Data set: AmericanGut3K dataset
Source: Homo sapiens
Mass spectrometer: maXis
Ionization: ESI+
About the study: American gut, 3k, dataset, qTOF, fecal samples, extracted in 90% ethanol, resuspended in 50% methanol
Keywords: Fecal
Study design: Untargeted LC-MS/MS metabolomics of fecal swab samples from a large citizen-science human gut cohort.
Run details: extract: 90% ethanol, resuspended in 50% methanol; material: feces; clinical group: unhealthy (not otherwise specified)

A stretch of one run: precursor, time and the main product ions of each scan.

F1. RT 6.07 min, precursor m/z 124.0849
MZ 84.0438 INT 4
MZ 107.0674 INT 7
MZ 124.0868 INT 100

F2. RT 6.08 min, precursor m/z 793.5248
MZ 177.1137 INT 14
MZ 413.2570 INT 8
MZ 435.2356 INT 8
MZ 498.3643 INT 9
MZ 648.9166 INT 16
MZ 693.4708 INT 14
MZ 694.4663 INT 11
MZ 735.3556 INT 18
MZ 737.6196 INT 10
MZ 793.5291 INT 100

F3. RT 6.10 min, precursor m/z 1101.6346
MZ 124.9916 INT 9
MZ 165.0666 INT 9
MZ 272.2119 INT 9
MZ 302.2317 INT 9
MZ 347.0999 INT 9
MZ 385.1867 INT 12
MZ 688.1717 INT 11
MZ 765.4064 INT 9
MZ 1099.4735 INT 11
MZ 1101.6372 INT 100

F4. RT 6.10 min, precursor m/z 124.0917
MZ 84.9709 INT 67
MZ 85.0419 INT 63
MZ 107.0616 INT 53
MZ 109.0939 INT 100
MZ 113.9644 INT 42
MZ 115.9543 INT 44

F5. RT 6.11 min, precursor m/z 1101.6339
MZ 251.1762 INT 9
MZ 263.1652 INT 8
MZ 385.1823 INT 13
MZ 447.2818 INT 8
MZ 582.4017 INT 9
MZ 587.4635 INT 8
MZ 671.2767 INT 8
MZ 1097.4995 INT 9
MZ 1098.6206 INT 8
MZ 1101.6385 INT 100

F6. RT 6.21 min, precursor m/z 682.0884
MZ 89.0609 INT 44
MZ 124.0831 INT 18
MZ 133.0884 INT 49
MZ 177.1125 INT 30
MZ 385.1781 INT 100
MZ 407.2044 INT 16
MZ 495.2664 INT 19
MZ 680.0883 INT 38
MZ 680.4265 INT 23
MZ 682.0829 INT 58

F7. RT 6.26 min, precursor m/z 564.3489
MZ 85.1016 INT 55
MZ 89.0606 INT 100
MZ 127.1494 INT 24
MZ 133.0850 INT 87
MZ 144.0773 INT 18
MZ 166.0918 INT 26
MZ 177.1134 INT 55
MZ 188.1035 INT 38
MZ 558.6721 INT 22
MZ 564.3460 INT 54

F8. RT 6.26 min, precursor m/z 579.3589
MZ 85.1024 INT 29
MZ 89.0603 INT 66
MZ 133.0871 INT 100
MZ 144.0769 INT 37
MZ 177.1141 INT 50
MZ 221.1376 INT 39
MZ 291.2363 INT 27
MZ 572.0237 INT 29
MZ 573.6726 INT 34
MZ 579.3530 INT 84

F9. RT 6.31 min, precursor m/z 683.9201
MZ 89.0611 INT 14
MZ 133.0865 INT 24
MZ 177.1141 INT 12
MZ 221.1389 INT 9
MZ 227.2027 INT 6
MZ 291.2329 INT 11
MZ 680.9360 INT 33
MZ 681.4360 INT 37
MZ 681.9382 INT 15
MZ 683.9120 INT 100

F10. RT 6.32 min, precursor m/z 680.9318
MZ 89.0609 INT 17
MZ 133.0860 INT 32
MZ 177.1143 INT 19
MZ 243.1517 INT 12
MZ 247.2035 INT 12
MZ 291.2315 INT 11
MZ 672.4167 INT 11
MZ 678.4571 INT 38
MZ 678.9603 INT 20
MZ 680.9342 INT 100

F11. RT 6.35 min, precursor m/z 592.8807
MZ 89.0600 INT 55
MZ 133.0858 INT 70
MZ 177.1117 INT 26
MZ 199.1306 INT 20
MZ 232.1283 INT 25
MZ 247.2079 INT 30
MZ 291.2290 INT 25
MZ 584.3655 INT 47
MZ 584.8682 INT 20
MZ 592.8831 INT 100

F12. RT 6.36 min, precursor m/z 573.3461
MZ 89.0600 INT 16
MZ 127.1499 INT 7
MZ 133.0875 INT 27
MZ 177.1079 INT 8
MZ 227.2027 INT 19
MZ 247.2063 INT 12
MZ 562.3536 INT 14
MZ 570.8632 INT 9
MZ 571.3689 INT 31
MZ 573.3453 INT 100

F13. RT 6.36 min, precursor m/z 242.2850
MZ 85.1014 INT 4
MZ 121.1041 INT 1
MZ 124.0609 INT 1
MZ 145.1219 INT 1
MZ 168.0423 INT 1
MZ 183.1745 INT 4
MZ 200.1123 INT 1
MZ 201.1838 INT 14
MZ 202.1853 INT 3
MZ 242.2856 INT 100

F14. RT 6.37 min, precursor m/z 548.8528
MZ 85.1034 INT 34
MZ 89.0607 INT 100
MZ 133.0870 INT 28
MZ 135.1172 INT 27
MZ 177.1127 INT 54
MZ 433.2532 INT 28
MZ 477.2702 INT 28
MZ 493.2780 INT 25
MZ 495.2505 INT 24
MZ 548.8553 INT 64

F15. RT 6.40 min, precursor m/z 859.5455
MZ 133.0838 INT 4
MZ 175.0961 INT 3
MZ 215.1808 INT 2
MZ 221.1815 INT 2
MZ 330.3202 INT 3
MZ 811.4871 INT 3
MZ 817.4162 INT 3
MZ 829.9851 INT 2
MZ 855.5746 INT 6
MZ 859.5404 INT 100

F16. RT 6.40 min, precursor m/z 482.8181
MZ 85.1013 INT 97
MZ 177.1153 INT 71
MZ 235.1022 INT 63
MZ 247.1545 INT 78
MZ 292.2304 INT 63
MZ 407.3005 INT 56
MZ 411.2251 INT 100
MZ 474.3141 INT 62
MZ 474.7965 INT 66
MZ 481.2849 INT 57

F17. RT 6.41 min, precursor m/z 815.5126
MZ 184.0742 INT 3
MZ 199.0953 INT 3
MZ 632.0229 INT 3
MZ 729.3859 INT 4
MZ 811.3975 INT 4
MZ 811.5534 INT 3
MZ 812.4133 INT 6
MZ 812.5087 INT 4
MZ 813.4645 INT 3
MZ 815.5096 INT 100

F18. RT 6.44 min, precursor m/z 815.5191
MZ 184.0708 INT 6
MZ 199.1306 INT 5
MZ 203.0596 INT 6
MZ 617.3631 INT 5
MZ 692.3528 INT 5
MZ 811.5612 INT 9
MZ 812.4101 INT 8
MZ 812.5571 INT 14
MZ 813.4946 INT 6
MZ 815.5080 INT 100

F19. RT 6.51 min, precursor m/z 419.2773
MZ 84.0809 INT 2
MZ 127.1107 INT 1
MZ 170.0775 INT 1
MZ 293.1444 INT 2
MZ 315.1867 INT 1
MZ 333.1570 INT 1
MZ 347.8405 INT 2
MZ 363.1483 INT 1
MZ 378.1594 INT 2
MZ 419.2772 INT 100

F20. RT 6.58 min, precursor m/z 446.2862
MZ 89.0663 INT 7
MZ 99.0899 INT 7
MZ 177.1126 INT 15
MZ 188.1088 INT 16
MZ 265.0887 INT 6
MZ 342.0111 INT 7
MZ 351.2020 INT 15
MZ 439.1398 INT 7
MZ 443.3396 INT 6
MZ 446.2870 INT 100

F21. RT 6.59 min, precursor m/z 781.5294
MZ 124.0867 INT 1
MZ 177.1121 INT 1
MZ 184.0740 INT 2
MZ 224.1600 INT 1
MZ 249.1940 INT 1
MZ 291.2367 INT 1
MZ 544.2383 INT 1
MZ 777.5798 INT 4
MZ 778.5851 INT 2
MZ 781.5288 INT 100

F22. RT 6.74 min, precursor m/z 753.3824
MZ 190.1243 INT 19
MZ 241.1807 INT 18
MZ 300.2992 INT 18
MZ 326.2888 INT 17
MZ 513.3241 INT 30
MZ 633.3735 INT 35
MZ 634.3679 INT 28
MZ 694.4019 INT 22
MZ 751.4231 INT 39
MZ 751.5167 INT 100

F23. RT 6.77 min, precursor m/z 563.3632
MZ 133.0918 INT 18
MZ 175.0962 INT 9
MZ 188.1016 INT 10
MZ 285.1642 INT 11
MZ 320.6876 INT 9
MZ 333.1994 INT 12
MZ 552.8506 INT 16
MZ 560.6577 INT 12
MZ 561.4044 INT 21
MZ 563.3635 INT 100

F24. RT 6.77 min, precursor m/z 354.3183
MZ 75.0263 INT 26
MZ 77.0083 INT 19
MZ 77.0415 INT 20
MZ 100.0693 INT 20
MZ 157.1030 INT 18
MZ 313.2964 INT 51
MZ 319.8484 INT 20
MZ 331.2632 INT 31
MZ 331.3013 INT 100
MZ 352.2803 INT 27

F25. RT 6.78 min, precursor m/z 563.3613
MZ 85.1022 INT 7
MZ 89.0596 INT 13
MZ 133.0889 INT 7
MZ 183.2114 INT 6
MZ 522.2368 INT 6
MZ 552.8726 INT 6
MZ 560.8802 INT 12
MZ 561.3404 INT 16
MZ 561.3846 INT 8
MZ 563.3614 INT 100

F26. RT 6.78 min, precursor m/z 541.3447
MZ 90.0630 INT 5
MZ 133.0864 INT 14
MZ 164.9270 INT 5
MZ 177.1157 INT 30
MZ 188.1004 INT 9
MZ 199.1078 INT 5
MZ 298.1721 INT 7
MZ 538.8880 INT 9
MZ 539.3590 INT 10
MZ 541.3483 INT 100

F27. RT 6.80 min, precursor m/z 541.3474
MZ 89.0578 INT 8
MZ 133.0873 INT 15
MZ 177.1135 INT 6
MZ 205.2404 INT 6
MZ 254.1411 INT 6
MZ 439.2588 INT 11
MZ 530.3635 INT 8
MZ 538.8726 INT 8
MZ 539.0809 INT 8
MZ 541.3450 INT 100

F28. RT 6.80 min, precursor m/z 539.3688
MZ 89.0636 INT 93
MZ 90.0658 INT 38
MZ 133.0893 INT 46
MZ 177.1041 INT 32
MZ 221.1385 INT 47
MZ 254.1582 INT 34
MZ 439.2575 INT 46
MZ 459.1889 INT 38
MZ 530.3541 INT 73
MZ 530.8568 INT 100

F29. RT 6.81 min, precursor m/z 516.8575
MZ 89.0613 INT 100
MZ 117.0935 INT 78
MZ 133.0872 INT 65
MZ 144.0792 INT 47
MZ 177.1127 INT 87
MZ 186.1213 INT 39
MZ 279.2098 INT 33
MZ 417.2360 INT 50
MZ 508.3376 INT 36
MZ 516.8624 INT 73

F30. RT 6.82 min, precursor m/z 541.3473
MZ 89.0645 INT 10
MZ 166.0886 INT 9
MZ 203.1833 INT 14
MZ 210.1208 INT 8
MZ 284.2726 INT 8
MZ 311.2975 INT 8
MZ 439.7570 INT 8
MZ 523.3696 INT 10
MZ 538.8707 INT 10
MZ 541.3526 INT 100

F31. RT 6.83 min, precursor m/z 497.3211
MZ 89.0582 INT 7
MZ 133.0863 INT 14
MZ 144.0773 INT 5
MZ 166.0917 INT 5
MZ 188.1064 INT 4
MZ 395.2314 INT 7
MZ 486.3285 INT 7
MZ 486.8271 INT 6
MZ 495.2939 INT 27
MZ 497.3207 INT 100

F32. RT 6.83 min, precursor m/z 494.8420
MZ 89.0598 INT 100
MZ 166.0922 INT 44
MZ 188.1060 INT 67
MZ 210.1199 INT 26
MZ 375.2444 INT 40
MZ 395.2390 INT 30
MZ 395.7328 INT 33
MZ 435.2661 INT 36
MZ 486.3265 INT 58
MZ 493.3202 INT 40

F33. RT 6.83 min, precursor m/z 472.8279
MZ 89.0610 INT 100
MZ 117.0888 INT 23
MZ 133.0891 INT 28
MZ 177.1105 INT 28
MZ 199.1317 INT 23
MZ 210.1206 INT 22
MZ 232.1283 INT 31
MZ 373.2039 INT 47
MZ 464.3210 INT 57
MZ 464.8139 INT 24

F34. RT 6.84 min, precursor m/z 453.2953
MZ 85.1021 INT 12
MZ 89.0610 INT 20
MZ 99.1194 INT 4
MZ 133.0863 INT 10
MZ 144.0763 INT 7
MZ 166.0888 INT 5
MZ 177.1169 INT 6
MZ 199.1266 INT 7
MZ 351.2090 INT 6
MZ 453.2921 INT 100

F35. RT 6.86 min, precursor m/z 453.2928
MZ 89.0616 INT 9
MZ 133.0856 INT 10
MZ 144.0786 INT 7
MZ 166.0878 INT 5
MZ 188.1014 INT 7
MZ 199.1270 INT 6
MZ 351.1978 INT 7
MZ 442.2996 INT 5
MZ 442.8057 INT 6
MZ 453.2960 INT 100

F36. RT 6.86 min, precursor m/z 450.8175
MZ 89.0609 INT 100
MZ 133.0879 INT 91
MZ 166.0907 INT 27
MZ 169.0439 INT 26
MZ 188.1031 INT 69
MZ 210.1132 INT 96
MZ 232.1282 INT 57
MZ 351.1989 INT 46
MZ 351.7060 INT 47
MZ 442.2975 INT 92

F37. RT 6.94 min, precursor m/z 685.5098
MZ 89.0611 INT 25
MZ 133.0865 INT 10
MZ 177.1138 INT 12
MZ 255.2341 INT 100
MZ 256.2347 INT 17
MZ 271.2620 INT 6
MZ 309.1939 INT 6
MZ 669.4823 INT 10
MZ 670.4676 INT 8
MZ 685.5086 INT 31

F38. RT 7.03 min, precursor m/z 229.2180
MZ 83.0693 INT 7
MZ 85.1015 INT 16
MZ 89.0608 INT 9
MZ 97.0669 INT 6
MZ 103.0703 INT 9
MZ 111.0821 INT 7
MZ 117.0992 INT 7
MZ 157.1180 INT 6
MZ 163.1314 INT 7
MZ 229.2178 INT 100

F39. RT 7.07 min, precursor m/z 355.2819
MZ 89.0407 INT 4
MZ 113.0790 INT 4
MZ 127.1005 INT 5
MZ 313.3036 INT 4
MZ 331.3006 INT 9
MZ 332.3039 INT 10
MZ 333.3073 INT 4
MZ 338.3531 INT 3
MZ 353.2107 INT 3
MZ 355.2828 INT 100

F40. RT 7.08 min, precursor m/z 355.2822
MZ 93.0377 INT 5
MZ 95.0167 INT 8
MZ 125.0978 INT 5
MZ 125.1300 INT 5
MZ 184.1413 INT 6
MZ 295.2873 INT 7
MZ 313.2937 INT 7
MZ 331.3006 INT 23
MZ 338.3521 INT 5
MZ 355.2833 INT 100

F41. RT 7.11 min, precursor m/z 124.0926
MZ 84.0589 INT 100
MZ 107.0632 INT 73

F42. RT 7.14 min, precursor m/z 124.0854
MZ 102.9480 INT 2
MZ 124.0870 INT 100

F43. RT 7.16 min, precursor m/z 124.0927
MZ 83.0623 INT 65
MZ 84.0452 INT 100
MZ 117.9590 INT 40

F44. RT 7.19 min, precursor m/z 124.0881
MZ 83.0609 INT 10
MZ 84.0454 INT 3
MZ 106.0740 INT 5
MZ 114.9348 INT 5
MZ 124.0878 INT 100

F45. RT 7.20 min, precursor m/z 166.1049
MZ 82.0661 INT 8
MZ 84.0443 INT 18
MZ 91.0544 INT 5
MZ 124.0868 INT 100
MZ 125.0836 INT 4
MZ 142.9649 INT 5
MZ 143.9768 INT 8
MZ 148.8412 INT 8
MZ 150.0667 INT 13
MZ 154.9711 INT 5

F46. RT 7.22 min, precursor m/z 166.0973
MZ 81.0409 INT 4
MZ 124.0875 INT 62
MZ 125.0913 INT 6
MZ 142.9684 INT 7
MZ 148.0882 INT 22
MZ 166.0993 INT 100

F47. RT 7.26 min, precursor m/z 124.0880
MZ 83.0618 INT 2
MZ 86.0451 INT 2
MZ 108.0553 INT 1
MZ 113.9627 INT 1
MZ 116.9639 INT 2
MZ 124.0872 INT 100

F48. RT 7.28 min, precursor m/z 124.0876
MZ 123.0905 INT 15
MZ 124.0369 INT 2
MZ 124.0879 INT 100

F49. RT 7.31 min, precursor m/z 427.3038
MZ 91.0519 INT 5
MZ 120.0798 INT 19
MZ 151.0685 INT 5
MZ 153.0006 INT 4
MZ 166.0873 INT 28
MZ 167.0839 INT 6
MZ 257.0739 INT 4
MZ 339.3280 INT 3
MZ 425.1873 INT 5
MZ 427.3026 INT 100

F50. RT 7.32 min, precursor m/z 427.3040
MZ 120.0812 INT 14
MZ 121.0715 INT 5
MZ 133.0883 INT 5
MZ 162.9114 INT 4
MZ 166.0857 INT 32
MZ 167.0899 INT 8
MZ 263.2406 INT 8
MZ 279.1292 INT 4
MZ 311.2872 INT 4
MZ 427.3026 INT 100

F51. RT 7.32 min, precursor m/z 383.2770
MZ 120.0648 INT 8
MZ 191.0347 INT 8
MZ 194.0772 INT 14
MZ 196.1278 INT 7
MZ 292.1111 INT 6
MZ 321.1979 INT 6
MZ 381.2273 INT 7
MZ 381.3316 INT 19
MZ 383.2757 INT 100

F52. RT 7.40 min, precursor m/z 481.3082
MZ 85.1092 INT 8
MZ 89.0617 INT 11
MZ 109.1034 INT 6
MZ 133.0879 INT 7
MZ 203.1876 INT 6
MZ 283.2623 INT 59
MZ 284.2743 INT 9
MZ 345.1058 INT 6
MZ 450.4709 INT 6
MZ 481.3076 INT 100

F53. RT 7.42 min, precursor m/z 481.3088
MZ 89.0591 INT 3
MZ 133.0880 INT 3
MZ 140.0687 INT 3
MZ 177.1153 INT 4
MZ 188.1062 INT 3
MZ 210.1182 INT 3
MZ 239.2386 INT 4
MZ 283.2641 INT 21
MZ 284.2671 INT 7
MZ 481.3076 INT 100

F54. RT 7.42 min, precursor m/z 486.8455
MZ 89.0606 INT 47
MZ 133.0893 INT 100
MZ 166.0900 INT 46
MZ 188.1039 INT 46
MZ 210.1132 INT 57
MZ 351.2050 INT 43
MZ 373.2135 INT 77
MZ 478.3304 INT 49
MZ 478.8386 INT 77
MZ 486.8458 INT 63

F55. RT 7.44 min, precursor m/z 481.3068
MZ 99.1117 INT 8
MZ 199.1237 INT 8
MZ 208.9629 INT 9
MZ 225.1580 INT 7
MZ 239.2466 INT 8
MZ 283.2603 INT 16
MZ 333.2015 INT 8
MZ 478.3004 INT 10
MZ 479.3393 INT 11
MZ 481.3070 INT 100

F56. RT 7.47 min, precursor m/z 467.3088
MZ 85.1010 INT 7
MZ 89.0618 INT 15
MZ 134.0868 INT 7
MZ 146.0968 INT 7
MZ 177.1159 INT 7
MZ 188.0748 INT 9
MZ 210.1201 INT 7
MZ 352.2060 INT 7
MZ 403.2814 INT 12
MZ 467.3069 INT 100

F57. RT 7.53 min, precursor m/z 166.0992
MZ 124.0872 INT 99
MZ 125.0912 INT 7
MZ 148.0924 INT 8
MZ 151.0116 INT 7
MZ 151.0640 INT 4
MZ 166.0988 INT 100

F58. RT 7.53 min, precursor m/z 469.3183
MZ 97.0999 INT 55
MZ 135.1141 INT 52
MZ 155.1035 INT 57
MZ 163.1434 INT 52
MZ 187.0423 INT 70
MZ 205.0939 INT 100
MZ 208.8785 INT 55
MZ 300.2668 INT 52
MZ 313.1854 INT 59
MZ 439.8329 INT 64

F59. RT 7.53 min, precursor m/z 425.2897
MZ 117.0904 INT 4
MZ 121.0995 INT 4
MZ 171.1404 INT 4
MZ 191.1418 INT 4
MZ 239.0927 INT 6
MZ 383.2458 INT 4
MZ 389.0946 INT 4
MZ 423.2720 INT 6
MZ 423.3070 INT 5
MZ 425.2898 INT 100

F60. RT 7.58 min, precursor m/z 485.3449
MZ 87.0435 INT 3
MZ 119.0829 INT 4
MZ 185.1155 INT 3
MZ 194.1136 INT 3
MZ 200.0809 INT 3
MZ 314.2789 INT 4
MZ 364.1770 INT 4
MZ 482.2964 INT 4
MZ 482.3976 INT 13
MZ 485.3441 INT 100

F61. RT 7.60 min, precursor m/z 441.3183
MZ 126.0970 INT 7
MZ 161.0172 INT 6
MZ 162.9056 INT 5
MZ 193.1935 INT 5
MZ 203.1294 INT 4
MZ 303.0844 INT 6
MZ 313.8035 INT 4
MZ 358.2854 INT 7
MZ 424.3423 INT 6
MZ 441.3157 INT 100

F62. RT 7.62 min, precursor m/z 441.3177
MZ 109.1022 INT 5
MZ 228.1927 INT 6
MZ 235.1261 INT 4
MZ 242.8423 INT 6
MZ 321.2747 INT 5
MZ 335.1835 INT 3
MZ 385.2971 INT 4
MZ 421.3488 INT 7
MZ 439.1366 INT 5
MZ 441.3194 INT 100

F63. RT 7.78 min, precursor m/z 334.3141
MZ 91.0544 INT 11
MZ 121.1027 INT 10
MZ 167.1334 INT 8
MZ 200.8950 INT 7
MZ 201.1304 INT 8
MZ 227.2085 INT 19
MZ 228.2055 INT 8
MZ 309.2459 INT 10
MZ 332.3332 INT 49
MZ 334.3128 INT 100

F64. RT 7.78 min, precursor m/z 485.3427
MZ 103.0673 INT 11
MZ 133.0854 INT 10
MZ 201.1639 INT 10
MZ 208.9532 INT 12
MZ 212.1709 INT 9
MZ 334.2096 INT 13
MZ 339.2607 INT 12
MZ 482.2967 INT 10
MZ 483.3522 INT 15
MZ 485.3459 INT 100

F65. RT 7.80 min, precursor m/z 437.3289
MZ 93.0695 INT 6
MZ 98.9851 INT 100
MZ 100.9901 INT 15
MZ 116.9950 INT 7
MZ 177.1152 INT 7
MZ 179.0028 INT 6
MZ 199.1649 INT 10
MZ 394.3279 INT 6
MZ 423.2550 INT 9
MZ 435.3100 INT 17

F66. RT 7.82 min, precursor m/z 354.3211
MZ 77.0076 INT 10
MZ 95.0188 INT 10
MZ 127.0936 INT 8
MZ 147.0791 INT 8
MZ 229.1994 INT 7
MZ 295.2837 INT 9
MZ 313.2914 INT 25
MZ 331.3022 INT 100
MZ 332.3051 INT 31
MZ 354.3192 INT 62

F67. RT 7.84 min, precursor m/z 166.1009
MZ 83.0623 INT 5
MZ 84.0444 INT 3
MZ 124.0538 INT 5
MZ 124.0868 INT 66
MZ 125.0774 INT 7
MZ 137.0800 INT 4
MZ 149.0928 INT 3
MZ 151.0084 INT 3
MZ 166.0992 INT 100

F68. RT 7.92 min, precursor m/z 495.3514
MZ 89.0614 INT 28
MZ 95.0928 INT 9
MZ 98.9870 INT 13
MZ 123.1188 INT 9
MZ 133.0863 INT 41
MZ 177.1149 INT 21
MZ 178.1174 INT 10
MZ 207.1304 INT 10
MZ 311.2954 INT 100
MZ 312.3015 INT 46

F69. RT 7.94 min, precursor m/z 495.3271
MZ 89.0590 INT 13
MZ 98.9849 INT 7
MZ 133.0852 INT 13
MZ 177.1097 INT 6
MZ 311.2963 INT 65
MZ 311.9592 INT 6
MZ 312.2968 INT 20
MZ 433.3325 INT 5
MZ 493.3350 INT 6
MZ 495.3197 INT 100

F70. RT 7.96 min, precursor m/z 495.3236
MZ 133.0853 INT 5
MZ 155.0184 INT 4
MZ 177.1152 INT 3
MZ 241.1101 INT 4
MZ 267.2504 INT 3
MZ 307.0697 INT 3
MZ 311.2937 INT 18
MZ 312.2944 INT 8
MZ 493.3519 INT 3
MZ 495.3222 INT 100

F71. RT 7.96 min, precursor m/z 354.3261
MZ 77.0087 INT 14
MZ 95.0167 INT 16
MZ 121.0645 INT 10
MZ 125.1338 INT 13
MZ 217.1984 INT 13
MZ 313.2915 INT 45
MZ 331.3052 INT 100
MZ 332.3079 INT 20
MZ 349.2983 INT 12
MZ 354.3224 INT 49

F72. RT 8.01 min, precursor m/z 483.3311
MZ 87.0488 INT 5
MZ 101.0582 INT 5
MZ 133.0910 INT 7
MZ 175.1310 INT 7
MZ 214.1565 INT 6
MZ 249.1316 INT 5
MZ 255.2490 INT 5
MZ 407.2811 INT 7
MZ 480.5282 INT 5
MZ 483.3319 INT 100

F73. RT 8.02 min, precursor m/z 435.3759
MZ 98.9843 INT 100
MZ 140.1496 INT 10
MZ 151.1019 INT 12
MZ 177.1170 INT 11
MZ 198.0030 INT 8
MZ 281.1101 INT 9
MZ 311.2815 INT 8
MZ 375.3437 INT 11
MZ 420.3889 INT 11
MZ 433.2981 INT 24

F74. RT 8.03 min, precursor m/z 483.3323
MZ 87.0448 INT 6
MZ 123.1159 INT 9
MZ 124.1224 INT 8
MZ 151.1519 INT 8
MZ 162.9140 INT 12
MZ 214.1879 INT 6
MZ 289.1073 INT 6
MZ 407.3059 INT 6
MZ 470.8351 INT 9
MZ 483.3308 INT 100

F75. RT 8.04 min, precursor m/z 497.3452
MZ 86.0976 INT 6
MZ 98.9849 INT 12
MZ 197.1124 INT 9
MZ 436.3589 INT 8
MZ 439.1194 INT 6
MZ 453.3606 INT 6
MZ 454.4223 INT 6
MZ 495.3302 INT 9
MZ 495.8338 INT 6
MZ 497.3434 INT 100

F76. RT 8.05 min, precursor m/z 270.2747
MZ 105.0729 INT 100
MZ 137.0238 INT 56
MZ 195.1071 INT 50
MZ 209.1921 INT 56
MZ 230.1362 INT 69
MZ 252.0715 INT 75
MZ 268.2715 INT 88

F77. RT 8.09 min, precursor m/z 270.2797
MZ 108.0455 INT 8
MZ 109.0986 INT 5
MZ 123.0832 INT 5
MZ 218.1638 INT 4
MZ 227.1148 INT 5
MZ 270.2812 INT 100

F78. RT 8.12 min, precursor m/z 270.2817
MZ 189.1344 INT 7
MZ 205.0882 INT 6
MZ 231.1243 INT 6
MZ 270.2784 INT 100

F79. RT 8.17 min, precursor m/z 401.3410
MZ 95.0866 INT 9
MZ 101.0984 INT 7
MZ 117.0545 INT 8
MZ 173.1279 INT 9
MZ 190.8983 INT 8
MZ 217.1675 INT 11
MZ 275.2507 INT 12
MZ 384.3432 INT 11
MZ 399.3038 INT 19
MZ 401.3396 INT 100

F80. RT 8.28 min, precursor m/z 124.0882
MZ 84.0446 INT 2
MZ 124.0875 INT 100

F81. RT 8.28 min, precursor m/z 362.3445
MZ 96.0885 INT 8
MZ 107.0855 INT 6
MZ 119.0835 INT 7
MZ 133.9730 INT 5
MZ 176.9549 INT 10
MZ 236.1429 INT 6
MZ 264.2360 INT 7
MZ 268.8914 INT 6
MZ 344.1439 INT 5
MZ 362.3444 INT 100

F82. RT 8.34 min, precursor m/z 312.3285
MZ 95.0511 INT 8
MZ 100.1223 INT 5
MZ 157.0573 INT 11
MZ 195.1446 INT 11
MZ 201.0568 INT 9
MZ 210.0020 INT 8
MZ 227.1116 INT 10
MZ 275.2098 INT 6
MZ 310.3108 INT 8
MZ 312.3290 INT 100

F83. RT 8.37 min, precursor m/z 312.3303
MZ 88.0227 INT 6
MZ 111.0809 INT 6
MZ 125.1367 INT 9
MZ 205.8840 INT 6
MZ 214.2146 INT 6
MZ 271.1526 INT 7
MZ 294.2216 INT 6
MZ 310.1363 INT 5
MZ 310.3162 INT 9
MZ 312.3278 INT 100

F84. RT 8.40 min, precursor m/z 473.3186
MZ 98.9835 INT 6
MZ 249.0701 INT 19
MZ 305.1297 INT 26
MZ 306.1294 INT 6
MZ 361.1948 INT 49
MZ 362.1947 INT 12
MZ 417.2584 INT 72
MZ 418.2636 INT 8
MZ 471.3271 INT 8
MZ 473.3206 INT 100

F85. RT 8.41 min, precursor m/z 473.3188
MZ 173.0398 INT 10
MZ 249.0661 INT 56
MZ 250.0690 INT 8
MZ 305.1306 INT 52
MZ 361.1931 INT 100
MZ 362.1994 INT 23
MZ 417.2517 INT 53
MZ 418.2607 INT 13
MZ 471.3274 INT 29
MZ 473.3226 INT 75

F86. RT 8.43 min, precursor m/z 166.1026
MZ 84.0441 INT 5
MZ 84.0626 INT 5
MZ 124.0888 INT 100
MZ 125.0855 INT 8
MZ 138.0653 INT 4
MZ 148.0915 INT 6
MZ 149.1095 INT 6

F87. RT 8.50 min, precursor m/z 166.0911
MZ 83.0616 INT 8
MZ 107.0624 INT 7
MZ 124.0864 INT 100
MZ 125.0849 INT 18
MZ 137.0192 INT 7
MZ 148.0517 INT 9
MZ 148.0893 INT 8

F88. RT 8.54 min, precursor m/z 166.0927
MZ 84.0439 INT 6
MZ 85.0414 INT 4
MZ 106.9348 INT 5
MZ 108.0441 INT 3
MZ 124.0888 INT 100
MZ 125.0709 INT 19
MZ 125.0925 INT 9
MZ 131.9222 INT 4
MZ 148.0906 INT 13
MZ 149.0699 INT 8

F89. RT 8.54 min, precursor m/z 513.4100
MZ 117.0913 INT 7
MZ 142.0266 INT 8
MZ 178.9491 INT 6
MZ 204.1569 INT 7
MZ 283.2681 INT 14
MZ 327.2087 INT 6
MZ 391.7267 INT 6
MZ 511.2599 INT 6
MZ 511.3691 INT 20
MZ 513.4176 INT 100

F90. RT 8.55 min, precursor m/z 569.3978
MZ 86.0526 INT 9
MZ 147.0675 INT 7
MZ 151.0936 INT 6
MZ 154.1095 INT 8
MZ 227.2009 INT 6
MZ 282.2784 INT 8
MZ 310.3321 INT 7
MZ 566.5805 INT 8
MZ 567.3846 INT 7
MZ 569.4010 INT 100

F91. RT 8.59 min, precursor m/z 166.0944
MZ 81.0428 INT 6
MZ 84.0450 INT 18
MZ 84.0732 INT 6
MZ 85.0347 INT 4
MZ 107.0640 INT 5
MZ 124.0878 INT 90
MZ 125.0850 INT 9
MZ 126.0564 INT 5
MZ 166.0976 INT 100

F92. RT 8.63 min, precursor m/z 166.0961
MZ 83.0515 INT 5
MZ 83.0627 INT 4
MZ 84.0463 INT 13
MZ 108.0841 INT 3
MZ 124.0871 INT 83
MZ 125.0707 INT 10
MZ 138.1075 INT 3
MZ 150.0720 INT 5
MZ 166.0986 INT 100

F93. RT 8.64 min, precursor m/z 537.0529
MZ 117.0926 INT 20
MZ 137.1084 INT 14
MZ 186.1284 INT 12
MZ 226.0419 INT 14
MZ 233.1774 INT 31
MZ 244.1653 INT 24
MZ 282.2800 INT 100
MZ 283.2776 INT 15
MZ 355.0697 INT 13
MZ 371.1039 INT 16

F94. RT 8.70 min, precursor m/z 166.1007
MZ 84.0437 INT 9
MZ 109.0016 INT 3
MZ 123.0936 INT 2
MZ 124.0887 INT 60
MZ 125.0737 INT 6
MZ 125.0852 INT 6
MZ 149.0659 INT 2
MZ 151.0767 INT 3
MZ 166.0984 INT 100

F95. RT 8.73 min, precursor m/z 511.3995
MZ 99.0811 INT 8
MZ 177.1107 INT 7
MZ 291.7217 INT 8
MZ 363.0900 INT 7
MZ 373.2267 INT 10
MZ 441.3305 INT 11
MZ 508.5938 INT 9
MZ 509.3752 INT 8
MZ 509.5411 INT 13
MZ 511.4025 INT 100

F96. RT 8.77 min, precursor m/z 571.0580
MZ 116.0946 INT 11
MZ 183.1029 INT 9
MZ 186.1563 INT 9
MZ 283.2862 INT 9
MZ 490.0074 INT 18
MZ 503.3208 INT 8
MZ 511.4029 INT 9
MZ 567.9030 INT 14
MZ 568.5649 INT 26
MZ 571.0521 INT 100

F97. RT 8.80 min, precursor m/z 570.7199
MZ 139.0752 INT 9
MZ 233.1750 INT 7
MZ 262.9603 INT 7
MZ 297.2749 INT 7
MZ 301.2929 INT 7
MZ 353.2896 INT 7
MZ 505.3503 INT 8
MZ 568.4046 INT 6
MZ 568.5746 INT 23
MZ 570.7226 INT 100

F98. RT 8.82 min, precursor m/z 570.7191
MZ 117.0910 INT 30
MZ 175.1373 INT 22
MZ 186.1205 INT 27
MZ 200.1256 INT 17
MZ 300.2891 INT 31
MZ 353.9713 INT 22
MZ 371.2558 INT 17
MZ 503.3102 INT 29
MZ 568.5747 INT 43
MZ 570.7143 INT 100

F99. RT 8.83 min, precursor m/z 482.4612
MZ 148.0437 INT 8
MZ 166.0931 INT 16
MZ 174.8219 INT 14
MZ 252.2740 INT 23
MZ 264.2699 INT 100
MZ 282.2758 INT 32
MZ 317.1599 INT 9
MZ 445.3294 INT 10
MZ 464.4519 INT 38
MZ 465.4467 INT 13

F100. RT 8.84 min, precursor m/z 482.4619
MZ 138.1124 INT 8
MZ 149.1285 INT 8
MZ 233.1830 INT 8
MZ 252.2736 INT 8
MZ 264.2694 INT 100
MZ 265.2757 INT 12
MZ 446.4305 INT 9
MZ 448.4337 INT 9
MZ 464.4408 INT 42
MZ 465.4420 INT 24
